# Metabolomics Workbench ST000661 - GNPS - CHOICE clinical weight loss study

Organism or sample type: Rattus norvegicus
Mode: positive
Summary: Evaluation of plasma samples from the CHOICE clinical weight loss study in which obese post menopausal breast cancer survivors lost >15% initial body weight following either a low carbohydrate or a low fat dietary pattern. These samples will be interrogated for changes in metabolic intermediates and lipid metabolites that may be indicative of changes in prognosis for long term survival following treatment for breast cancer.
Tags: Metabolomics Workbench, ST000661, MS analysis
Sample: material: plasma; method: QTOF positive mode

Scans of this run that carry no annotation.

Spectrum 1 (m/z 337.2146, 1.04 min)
59.0618 5
59.0726 10
174.9203 5
214.9545 12
279.0922 10
337.2109 100

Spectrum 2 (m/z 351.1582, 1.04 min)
146.8764 9
149.0225 5
193.0671 47
202.0865 3
218.0742 3
221.0981 7
231.0906 24
233.0633 10
233.0977 3
249.0928 7
259.0755 12
277.0863 100
295.1062 13

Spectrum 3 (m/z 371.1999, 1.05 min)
59.0639 2
116.9681 47
118.9863 3
129.0538 3
134.9794 6
159.0157 7
175.0147 8
182.8416 3
184.8527 3
192.8979 4
195.0353 100
195.0591 2
252.9540 4
259.0760 4
268.9497 11
295.0039 4
310.9951 14
315.1363 18
329.0042 32
353.0445 8
353.2849 4
371.2000 16

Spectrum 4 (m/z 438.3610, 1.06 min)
59.0643 5
127.1082 4
145.1056 8
149.0220 6
149.0349 4
167.0311 6
195.0304 4
195.0415 4
219.1003 5
241.2023 5
244.2659 5
257.9640 3
302.1590 3
337.2052 56
337.2422 9
349.2861 24
367.2984 100
385.3125 59
403.3350 9
415.2393 6
421.3410 22
438.3655 66

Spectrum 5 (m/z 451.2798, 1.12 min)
59.0616 7
59.0667 20
129.0174 6
148.8851 7
165.0344 7
195.0340 44
214.9560 24
331.1333 100
339.0406 20
350.1529 15
377.0874 18
390.9372 22
390.9718 46
393.2878 5
395.0995 91
451.2755 41

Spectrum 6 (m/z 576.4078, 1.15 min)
89.0579 2
104.1085 3
133.0872 11
177.1109 3
184.0734 25
195.0403 2
209.1252 4
233.1926 2
277.2030 2
277.2190 1
277.2313 2
447.2559 4
457.2269 3
500.3282 2
516.0928 2
516.2899 3
516.3139 2
518.3238 54
541.0549 2
541.3600 3
544.1946 2
559.3832 19
576.4085 100

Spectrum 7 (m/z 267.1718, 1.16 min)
57.0731 4
59.0680 3
80.9737 14
80.9915 6
98.9855 100
139.0510 8
140.0697 7
155.0471 29
183.0783 4
209.0496 4
211.1081 32
267.1746 49

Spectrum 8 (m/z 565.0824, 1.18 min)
116.9676 4
184.0721 7
195.0365 25
268.9483 4
310.9934 7
329.0087 14
353.0485 3
371.0543 100
565.0822 7

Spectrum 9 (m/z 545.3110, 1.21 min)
86.0976 3
125.0004 5
184.0734 100
185.0762 26
527.3323 10

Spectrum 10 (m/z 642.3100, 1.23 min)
86.0980 1
104.1076 3
162.9466 1
282.0436 1
296.0569 1
343.1961 10
399.2180 1
463.1868 1
463.2097 1
479.1867 4
479.1995 1
481.2071 1
503.1938 1
523.2197 5
526.2632 9
526.2966 1
582.2860 26
582.3265 1
606.2875 1
640.2638 1
640.2923 1
642.3067 100

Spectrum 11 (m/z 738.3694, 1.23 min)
184.0731 14
526.3286 4
544.3391 100
738.3700 14

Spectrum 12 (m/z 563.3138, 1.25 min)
86.0992 1
104.1083 8
125.0002 1
162.9445 1
184.0749 2
192.9537 1
240.0976 3
343.1973 6
346.0127 1
361.2782 1
369.0430 1
383.1777 1
399.2223 1
463.1859 1
479.1872 8
497.1967 1
502.3306 1
523.2171 2
526.2458 1
526.2697 1
526.3279 10
533.7847 5
544.3311 2
561.5380 1
563.3157 100

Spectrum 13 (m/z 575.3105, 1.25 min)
86.0967 1
104.1086 11
124.9962 1
135.0187 1
162.9450 1
176.0105 2
184.0709 2
204.0535 1
205.0470 1
240.0958 2
240.1138 1
296.0612 1
343.1944 5
367.1959 3
369.0641 1
479.1880 5
479.2166 1
491.2572 1
503.1873 5
503.2220 1
516.2829 2
526.2579 2
526.2748 2
526.3278 11
545.7793 4
545.8147 1
550.2645 1
550.3257 7
550.3486 1
573.4918 4
573.5192 2
575.3148 100

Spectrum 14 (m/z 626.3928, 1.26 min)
104.1083 6
184.0730 10
507.2394 2
510.2819 4
550.3333 5
566.3105 3
568.3380 100
626.3948 5

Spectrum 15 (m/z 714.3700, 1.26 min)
184.0724 16
502.3272 6
520.3393 100
714.3682 14

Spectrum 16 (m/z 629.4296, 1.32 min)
86.0980 16
104.1081 2
125.0010 13
166.0615 5
181.0280 1
184.0743 38
526.3129 4
526.3386 6
532.3350 2
558.3514 9
558.3724 3
571.3395 2
627.4380 4
629.4292 100

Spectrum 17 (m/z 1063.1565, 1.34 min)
104.1086 1
184.0738 3
502.3323 5
520.3411 32
521.3491 2
526.3276 1
534.3557 2
542.3210 2
544.3403 5
623.4484 2
1039.5935 1
1039.6768 30
1040.6512 1
1040.6826 1
1059.7651 1
1059.7849 1
1059.8306 1
1060.3181 3
1061.6315 1
1063.1633 100

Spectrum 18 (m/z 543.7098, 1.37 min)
104.1086 10
105.1111 4
146.9825 7
184.0729 29
338.2810 4
483.2509 13
484.2531 100
526.3282 28
541.6069 3

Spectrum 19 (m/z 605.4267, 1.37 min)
56.0569 1
71.0748 1
71.0850 1
86.0978 16
104.1089 2
184.0737 3
186.0777 1
198.0928 2
208.9834 1
286.0612 1
315.2383 1
534.3552 6
546.3412 4
546.3736 2
547.3502 22
558.1233 1
564.1815 1
574.3060 1
575.3113 6
605.4281 100

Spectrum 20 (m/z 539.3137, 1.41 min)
86.0985 1
104.1085 8
162.9455 2
181.0201 1
184.0717 3
240.1028 1
296.0591 1
319.1953 4
337.2762 2
343.1918 2
455.1797 6
479.1875 4
499.2093 2
502.2636 3
502.3274 12
509.7781 1
537.6370 3
539.3143 100

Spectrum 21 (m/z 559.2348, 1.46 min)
215.1434 2
223.0521 6
271.2066 3
279.1147 4
297.1258 5
335.1786 4
353.1883 3
430.0821 6
486.1448 19
500.2278 2
542.2070 100
559.2332 14

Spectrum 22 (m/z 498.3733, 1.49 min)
86.0982 3
124.9996 4
184.0736 100
185.0762 50
186.0777 38
480.3423 8
496.7925 2

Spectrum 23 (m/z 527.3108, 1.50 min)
86.0986 7
104.1072 11
104.1125 6
146.9795 4
184.0744 32
217.0207 8
240.1027 4
313.2734 25
340.1637 3
467.1924 16
497.7754 4
527.3122 100

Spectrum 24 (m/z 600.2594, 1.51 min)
59.0641 21
59.0816 4
459.2397 4
459.2528 9
518.3241 25
518.3461 2
533.2573 5
540.3166 2
559.1482 5
559.1627 2
559.1916 10
600.2645 100

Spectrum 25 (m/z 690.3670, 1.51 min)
184.0735 35
478.3312 3
496.3410 100
690.3696 20

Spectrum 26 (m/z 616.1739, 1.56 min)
203.0042 1
262.0829 2
360.0534 1
498.1509 1
500.2437 2
513.1952 12
518.3124 1
518.8249 2
520.3033 1
534.2944 5
543.1411 1
556.2675 1
557.1606 14
575.1849 1
614.3322 1
616.1772 100

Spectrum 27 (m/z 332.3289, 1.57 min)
58.0676 2
91.0554 11
119.0838 1
149.0630 1
240.2719 10
272.1665 1
332.3315 100

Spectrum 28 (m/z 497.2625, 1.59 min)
86.0985 5
104.1087 24
105.1118 7
125.0004 8
166.0629 2
184.0740 100
185.0768 32
258.1097 2
313.2753 2
314.2775 7
420.2595 3
479.3337 45

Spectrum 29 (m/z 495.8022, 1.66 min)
125.0020 3
166.0661 3
184.0740 100
185.0769 5
258.1183 4
313.2790 11
313.3045 3
419.2523 6
419.2655 3
478.3280 71

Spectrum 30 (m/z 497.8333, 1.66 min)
86.0977 6
104.1086 19
105.1115 7
125.0012 10
184.0741 100
185.0769 31
314.2792 6
420.2586 2
479.3333 43
495.7743 4

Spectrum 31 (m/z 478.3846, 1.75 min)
117.0118 5
135.0200 2
147.0210 6
159.0201 3
165.0313 13
166.0347 5
183.0417 25
184.0449 7
229.0023 52
230.0056 16
379.1088 6
380.1110 13
407.3313 3
418.1652 4
425.3434 13
435.1681 17
436.1729 100
443.3530 2
478.3896 12

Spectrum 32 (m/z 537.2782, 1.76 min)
59.0647 13
59.0714 8
60.0644 3
147.0194 4
183.0412 21
229.0009 24
230.0157 4
232.9819 13
343.1967 100
371.0592 2
380.1136 9
418.1529 4
418.1803 5
435.1668 16
436.1730 49
477.2178 2
477.2750 6
478.2148 23
492.2316 38
535.5183 6
537.2704 79

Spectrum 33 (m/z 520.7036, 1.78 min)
60.0856 3
86.0991 5
104.1085 23
104.1171 5
105.1079 4
125.0029 4
184.0735 100
461.2405 10
461.2644 7
502.3152 12
502.3316 5
502.3778 8
518.7076 5

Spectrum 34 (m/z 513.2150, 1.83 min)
187.0141 2
232.9894 3
250.9857 15
393.1854 4
457.1518 100
513.2134 38

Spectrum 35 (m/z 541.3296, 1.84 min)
86.0988 1
97.1001 1
104.1081 13
162.9476 1
163.0343 1
184.0737 4
184.0890 1
192.9576 1
208.0067 1
219.1720 1
236.9825 1
240.1010 2
260.9212 1
316.9594 2
321.2083 7
333.6553 1
339.2879 3
445.2051 3
457.2023 9
475.2227 3
500.1979 1
500.2231 1
501.2095 1
504.2603 1
504.2797 3
504.3431 21
511.7903 5
539.6088 1
541.3303 100

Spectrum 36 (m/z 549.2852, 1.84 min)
59.0631 19
59.0837 1
86.0987 1
184.0732 7
185.0786 3
229.0063 2
379.1243 1
435.1796 2
445.2022 3
490.2426 3
504.3423 1
531.3705 2
532.3042 1
549.2886 100

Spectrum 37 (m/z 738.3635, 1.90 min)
485.2657 22
544.3370 100
738.3655 13

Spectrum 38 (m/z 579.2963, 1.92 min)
59.0630 13
59.0713 3
59.0911 2
104.1074 4
147.0237 1
217.0179 4
259.0078 4
279.1127 3
388.9782 2
391.0090 2
435.1715 5
465.2048 7
519.2171 3
519.2355 12
521.3288 4
523.1010 7
544.3732 1
579.2980 100

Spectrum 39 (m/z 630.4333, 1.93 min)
104.1037 3
116.9676 2
140.0699 37
146.9793 5
184.0705 27
195.0446 3
202.9974 4
262.0887 19
304.0187 10
340.2846 7
350.0612 30
442.2831 2
447.3287 6
473.1120 30
473.1293 10
473.1382 4
473.2640 8
485.2440 2
510.3829 7
514.2654 7
527.1996 15
527.2101 19
527.2347 7
532.3403 33
534.3104 7
545.3430 5
570.1661 32
570.2665 8
570.3188 21
572.2946 5
572.3760 100
572.4117 5
588.2906 7

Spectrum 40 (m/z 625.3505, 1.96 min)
104.1083 12
125.0019 6
166.0632 4
184.0740 31
217.0182 44
237.0822 4
327.2885 2
431.3142 100
433.2726 3
492.3421 5
625.3412 74
